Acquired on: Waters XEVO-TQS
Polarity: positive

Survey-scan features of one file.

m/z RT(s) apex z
148.824 83 9.9e6 -
95.444 83 4.4e6 -
193.243 84 4.9e6 -
564.153 85 5.6e6 -
192.539 85 5.0e6 -
118.165 85 4.2e6 -
178.906 85 4.1e6 -
198.876 85 4.0e6 -
127.574 85 4.0e6 -
118.229 86 4.6e6 -
128.022 86 4.1e6 -
116.053 86 3.9e6 -
164.249 88 4.5e6 -
128.086 89 5.1e6 -
180.378 89 4.2e6 -
128.214 89 4.0e6 -
180.442 90 5.3e6 -
144.792 90 4.2e6 -
199.580 91 6.4e6 -
163.353 91 5.0e6 -
88.147 91 3.9e6 -
127.958 92 4.6e6 -
149.208 94 6.0e6 -
162.393 94 4.6e6 -
178.778 95 5.3e6 -
179.098 95 5.0e6 -
301.092 95 4.6e6 -
60.561 95 3.9e6 -
117.717 96 5.0e6 -
157.337 96 4.2e6 -
199.516 97 4.6e6 -
300.644 97 4.4e6 -
142.615 98 4.4e6 -
88.083 98 4.3e6 -
110.485 98 4.1e6 -
193.243 99 5.9e6 -
117.461 99 5.3e6 -
117.653 99 4.8e6 -
300.708 99 3.9e6 -
124.054 100 4.6e6 -
87.827 100 4.1e6 -
117.973 101 5.6e6 -
119.318 101 4.1e6 -
219.038 102 3.9e6 -
161.561 103 5.1e6 -
218.846 103 4.6e6 -
162.265 104 4.2e6 -
121.430 104 4.0e6 -
300.964 106 4.4e6 -
116.053 106 3.9e6 -
142.743 107 5.6e6 -
140.375 107 5.0e6 -
157.337 107 4.6e6 -
563.833 107 4.6e6 -
143.703 107 4.4e6 -
178.650 109 5.0e6 -
142.807 110 4.9e6 -
177.370 110 4.6e6 -
563.961 110 4.2e6 -
162.393 111 5.3e6 -
300.836 111 4.3e6 -
564.153 112 5.1e6 -
124.118 112 4.3e6 -
161.497 113 4.6e6 -
102.100 113 4.2e6 -
117.781 114 6.0e6 -
142.999 114 5.1e6 -
127.894 114 3.9e6 -
124.182 115 4.1e6 -
127.702 116 4.4e6 -
143.127 116 4.0e6 -
200.220 116 4.0e6 -
87.955 117 4.0e6 -
181.211 121 4.7e6 -
121.302 121 4.4e6 -
199.452 121 4.3e6 -
123.990 121 4.2e6 -
192.539 121 4.2e6 -
163.353 121 4.0e6 -
127.766 122 4.9e6 -
122.326 122 4.9e6 -
193.243 122 4.7e6 -
97.812 123 4.8e6 -
143.191 123 4.0e6 -
143.063 124 5.0e6 -
127.830 124 4.6e6 -
192.603 125 5.8e6 -
157.337 125 5.6e6 -
61.137 125 4.8e6 -
123.926 125 4.0e6 -
178.842 126 5.3e6 -
129.942 126 5.0e6 -
179.162 126 4.3e6 -
60.817 126 4.1e6 -
118.165 127 5.0e6 -
300.900 127 4.5e6 -
564.025 127 4.1e6 -
88.083 128 4.4e6 -
123.862 129 6.4e6 -
195.164 131 4.2e6 -
